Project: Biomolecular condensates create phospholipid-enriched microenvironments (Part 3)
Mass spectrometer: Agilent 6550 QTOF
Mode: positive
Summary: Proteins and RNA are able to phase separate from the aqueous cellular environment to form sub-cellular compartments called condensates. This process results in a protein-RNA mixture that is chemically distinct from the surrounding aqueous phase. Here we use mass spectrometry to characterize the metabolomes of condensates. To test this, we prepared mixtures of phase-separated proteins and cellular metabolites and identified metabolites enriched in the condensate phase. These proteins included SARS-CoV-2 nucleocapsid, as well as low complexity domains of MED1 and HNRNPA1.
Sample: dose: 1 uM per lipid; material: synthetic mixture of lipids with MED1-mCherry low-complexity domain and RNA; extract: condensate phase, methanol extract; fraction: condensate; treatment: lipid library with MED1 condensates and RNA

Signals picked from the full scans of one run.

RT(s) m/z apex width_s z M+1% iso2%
1654 269.169 4.1e4 11 - - -
1654 163.034 3.3e4 11 - - -
1654 138.086 2.5e4 11 - - -
1654 338.228 2.5e4 11 - - -
1654 255.153 2.2e4 11 - - -
1654 95.081 2.0e4 11 - - -
1654 347.178 2.0e4 11 - - -
1654 153.086 1.9e4 11 - - -
1654 273.215 1.3e4 11 - - -
1654 240.161 1.3e4 11 - - -
1654 233.185 1.3e4 11 - - -
1654 211.127 1.2e4 11 - - -
1654 253.210 1.2e4 11 - - -
1654 217.116 1.1e4 11 - - -
1654 102.087 1.1e4 10 - - -
1654 269.203 1.1e4 9 - - -
1654 181.154 1.1e4 11 - - -
1654 266.178 1.1e4 11 - - -
1654 279.224 1.0e4 11 - - -
1655 261.242 1.7e4 62 - - -
1656 247.094 1.4e4 62 - - -
1657 149.055 4.3e4 11 - - -
1657 219.168 3.0e4 11 - - -
1657 227.196 2.5e4 11 - - -
1657 255.227 2.1e4 11 - - -
1657 247.088 1.2e4 11 - - -
1657 340.210 1.2e4 11 - - -
1657 270.170 1.1e4 11 - - -
1657 251.123 1.1e4 11 - - -
1657 122.091 1.1e4 11 - - -
1658 163.040 3.5e4 62 - - -
1658 313.194 2.8e4 62 - - -
1658 264.243 1.0e4 4 - - -
1660 239.122 2.5e4 9 - - -
1660 342.222 2.4e4 11 - - -
1660 213.143 2.2e4 11 - - -
1660 205.153 2.2e4 11 - - -
1660 344.110 2.0e4 11 - - -
1660 210.116 1.7e4 11 - - -
1660 279.263 1.5e4 11 - - -
1660 280.158 1.5e4 11 - - -
1660 358.219 1.4e4 11 - - -
1660 289.243 1.3e4 11 - - -
1660 201.107 1.3e4 11 - - -
1660 109.060 1.1e4 11 - - -
1660 143.076 1.0e4 11 - - -
1661 160.055 4.4e4 11 - - -
1661 263.231 4.4e4 11 - - -
1661 174.071 4.2e4 11 - - -
1661 267.153 4.1e4 11 - - -
1661 195.097 3.2e4 11 - - -
1661 189.083 2.6e4 11 - - -
1661 205.081 2.2e4 11 - - -
1661 323.180 2.1e4 11 - - -
1661 181.045 2.1e4 11 - - -
1661 187.066 2.0e4 11 - - -
1661 269.242 1.7e4 11 - - -
1661 303.195 1.7e4 11 - - -
1661 195.132 1.7e4 11 - - -
1661 123.075 1.4e4 11 - - -
1661 275.232 1.3e4 11 - - -
1661 239.193 1.3e4 11 - - -
1661 227.123 1.3e4 8 - - -
1661 211.163 1.1e4 11 - - -
1663 339.221 9.3e3 7 - - -
1665 232.156 1.2e4 32 - - -
1665 267.231 1.1e4 17 - - -
1666 143.107 1.1e4 9 - - -
1666 247.170 1.0e4 6 - - -
1668 351.223 4.0e4 11 - - -
1668 327.201 3.2e4 11 - - -
1668 369.233 3.2e4 11 - - -
1668 370.253 2.8e4 11 - - -
1668 137.054 2.7e4 11 - - -
1668 291.261 2.2e4 11 - - -
1668 341.192 2.1e4 11 - - -
1668 299.156 1.9e4 11 - - -
1668 213.107 1.6e4 11 - - -
1668 358.218 1.3e4 11 - - -
1668 185.148 1.2e4 11 - - -
1668 273.215 1.2e4 11 - - -
1668 275.159 1.2e4 11 - - -
1669 181.160 1.2e4 18 - - -
1669 109.065 1.1e4 9 - - -
1669 281.210 1.0e4 7 - - -
1669 111.081 9.3e3 9 - - -
1670 227.129 1.3e4 17 - - -
1670 384.257 1.2e4 14 - - -
1670 190.107 9.6e3 18 - - -
1671 149.054 4.4e4 11 - - -
1671 195.096 3.3e4 11 - - -
1671 323.130 3.1e4 11 - - -
1671 261.103 3.0e4 11 - - -
1671 220.136 2.6e4 11 - - -
1671 306.125 2.3e4 11 - - -
1671 181.044 2.2e4 11 - - -
1671 342.221 2.2e4 11 - - -
1671 187.066 2.0e4 11 - - -
1671 267.188 2.0e4 11 - - -
1671 211.092 1.6e4 11 - - -
1671 242.170 1.4e4 11 - - -
1671 247.088 1.4e4 11 - - -
1671 331.049 1.3e4 11 - - -
1671 181.117 1.3e4 11 - - -
1671 123.075 1.3e4 11 - - -
1671 245.184 1.3e4 10 - - -
1671 167.101 1.3e4 11 - - -
1671 240.162 1.2e4 8 - - -
1671 211.163 1.1e4 11 - - -
1671 163.105 9.5e3 11 - - -
1672 358.223 1.4e4 20 - - -
1674 346.004 3.5e4 11 - - -
1674 316.078 3.3e4 11 - - -
1674 155.065 3.1e4 11 - - -
1674 227.154 2.6e4 11 - - -
1674 210.187 2.2e4 11 - - -
1674 132.060 2.0e4 11 - - -
1674 347.178 2.0e4 11 - - -
1674 420.327 1.9e4 11 - - -
1674 193.117 1.7e4 11 - - -
1674 214.085 1.6e4 11 - - -
1674 109.096 1.6e4 11 - - -
1674 282.239 1.3e4 11 - - -
1674 247.200 1.2e4 11 - - -
1674 292.193 1.2e4 11 - - -
1675 296.211 3.1e4 11 - - -
1675 204.109 3.0e4 11 - - -
1675 227.195 2.4e4 11 - - -
1675 207.169 1.7e4 11 - - -
1675 236.091 1.7e4 11 - - -
1675 199.164 1.7e4 11 - - -
1675 195.132 1.6e4 11 - - -
1675 280.157 1.4e4 11 - - -
1675 233.184 1.3e4 11 - - -
1675 232.149 1.1e4 11 - - -
1677 261.242 1.5e4 30 - - -
1679 163.112 1.1e4 16 - - -
1679 177.057 9.7e3 17 - - -
1679 269.209 9.2e3 9 - - -
1684 133.051 1.0e4 27 - - -
1684 261.186 9.5e3 16 - - -
1685 261.222 1.4e4 30 - - -
1685 228.233 1.1e4 26 - - -
1686 159.103 9.3e3 7 - - -
1686 268.164 8.8e3 6 - - -
1687 122.097 1.0e4 7 - - -
1688 249.147 1.1e4 71 - - -
1689 102.092 1.3e4 21 - - -
1689 191.143 9.5e3 7 - - -
1690 247.170 9.0e3 19 - - -
1691 223.126 1.5e4 30 - - -
1691 264.244 1.1e4 49 - - -
1691 177.057 9.5e3 13 - - -
1691 270.143 8.9e3 8 - - -
1692 268.229 1.2e4 33 - - -
1692 111.081 1.1e4 22 - - -
1693 275.256 1.2e4 53 - - -
1693 314.097 1.2e4 35 - - -
1693 229.089 1.1e4 63 - - -
1694 232.150 1.0e4 10 - - -
1695 199.097 9.9e3 12 - - -
1696 141.086 3.4e4 7 - - -
1696 306.125 2.3e4 7 - - -
1696 267.188 1.9e4 7 - - -
1696 299.157 1.8e4 7 - - -
1696 171.133 1.8e4 7 - - -
1696 210.115 1.5e4 7 - - -
1696 247.088 1.5e4 7 - - -
1696 287.230 1.5e4 7 - - -
1696 185.148 1.4e4 7 - - -
1696 275.231 1.3e4 7 - - -
1696 275.159 1.1e4 7 - - -
1696 177.050 1.1e4 7 - - -
1696 99.039 1.0e4 7 - - -
1696 111.075 1.0e4 7 - - -
1696 165.049 4.6e4 7 - - -
1696 263.231 4.4e4 7 - - -
1696 267.153 4.1e4 7 - - -
1696 267.118 3.9e4 7 - - -
1696 174.071 3.8e4 7 - - -
1696 215.123 3.8e4 7 - - -
1696 177.082 3.7e4 7 - - -
1696 351.223 3.7e4 7 - - -
1696 249.179 3.6e4 7 - - -
1696 249.216 3.4e4 7 - - -
1696 261.103 3.1e4 7 - - -
1696 107.044 3.1e4 7 - - -
1696 219.168 2.9e4 7 - - -
1696 370.253 2.9e4 7 - - -
1696 369.233 2.8e4 7 - - -
1696 227.195 2.6e4 7 - - -
1696 323.179 2.5e4 7 - - -
1696 338.228 2.4e4 7 - - -
1696 205.153 2.3e4 7 - - -
1696 283.197 2.3e4 7 - - -
1696 282.273 2.3e4 7 - - -
1696 205.081 2.2e4 7 - - -
1696 322.232 2.2e4 7 - - -
1696 291.260 2.2e4 7 - - -
1696 132.060 2.2e4 7 - - -
1696 187.091 2.1e4 7 - - -
1696 255.227 2.0e4 7 - - -
1696 213.179 2.0e4 7 - - -
1696 191.101 2.0e4 7 - - -
1696 356.238 2.0e4 7 - - -
1696 341.192 1.9e4 7 - - -
1696 269.241 1.8e4 7 - - -
1696 199.163 1.8e4 7 - - -
1696 175.106 1.6e4 7 - - -
1696 179.065 1.6e4 7 - - -
1696 214.085 1.6e4 7 - - -
1696 193.116 1.5e4 7 - - -
1696 289.242 1.5e4 7 - - -
1696 253.172 1.5e4 7 - - -
1696 201.107 1.4e4 7 - - -
1696 358.218 1.4e4 7 - - -
1696 239.192 1.4e4 7 - - -
1696 201.082 1.3e4 7 - - -
1696 181.117 1.3e4 7 - - -
1696 167.101 1.3e4 7 - - -
1696 282.238 1.2e4 7 - - -
1696 123.075 1.2e4 7 - - -
1696 340.209 1.2e4 7 - - -
1696 211.126 1.2e4 7 - - -
1696 242.170 1.2e4 7 - - -
1696 275.250 1.1e4 7 - - -
1696 266.177 1.1e4 7 - - -
1696 217.115 1.1e4 7 - - -
1696 245.183 1.1e4 7 - - -
1696 268.222 1.0e4 7 - - -
1696 249.140 9.9e3 7 - - -
1698 149.054 4.1e4 7 - - -
1698 269.169 3.9e4 7 - - -
1698 195.096 3.4e4 7 - - -
1698 383.249 3.1e4 7 - - -
1698 285.164 2.7e4 7 - - -
1698 342.221 2.2e4 7 - - -
1698 183.096 2.2e4 7 - - -
1698 181.044 2.1e4 7 - - -
1698 187.066 1.9e4 7 - - -
1698 303.195 1.8e4 7 - - -
1698 247.124 1.6e4 7 - - -
1698 155.101 1.6e4 7 - - -
1698 261.236 1.5e4 7 - - -
1698 173.083 1.4e4 7 - - -
1698 279.263 1.4e4 7 - - -
1698 273.215 1.3e4 7 - - -
1698 195.168 1.2e4 7 - - -
1698 281.169 1.2e4 7 - - -
1698 314.090 1.1e4 7 - - -
1698 181.153 1.1e4 7 - - -
1698 179.137 1.0e4 7 - - -
1701 266.184 1.2e4 42 - - -
1703 228.233 1.1e4 35 - - -
1703 121.064 1.0e4 7 - - -
1706 233.155 9.3e3 7 - - -
1708 449.289 1.0e4 136 - - -
1708 339.223 9.3e3 13 - - -
1711 223.098 1.0e4 22 - - -
1711 267.232 1.0e4 27 - - -
1713 143.107 1.1e4 37 - - -
1713 261.186 9.9e3 11 - - -
1716 233.155 1.0e4 6 - - -
1718 199.097 1.0e4 11 - - -
1718 274.202 9.7e3 19 - - -
1719 250.114 9.8e3 6 - - -
1726 190.108 9.5e3 8 - - -
1726 211.206 9.5e3 16 - - -
1728 264.243 1.0e4 18 - - -
1729 449.291 1.0e4 11 - - -
1729 137.097 1.0e4 8 - - -
1729 233.155 8.8e3 7 - - -
1730 163.112 1.1e4 52 - - -
1730 269.209 9.5e3 10 - - -
1731 239.128 2.4e4 37 - - -
1731 339.224 9.4e3 9 - - -
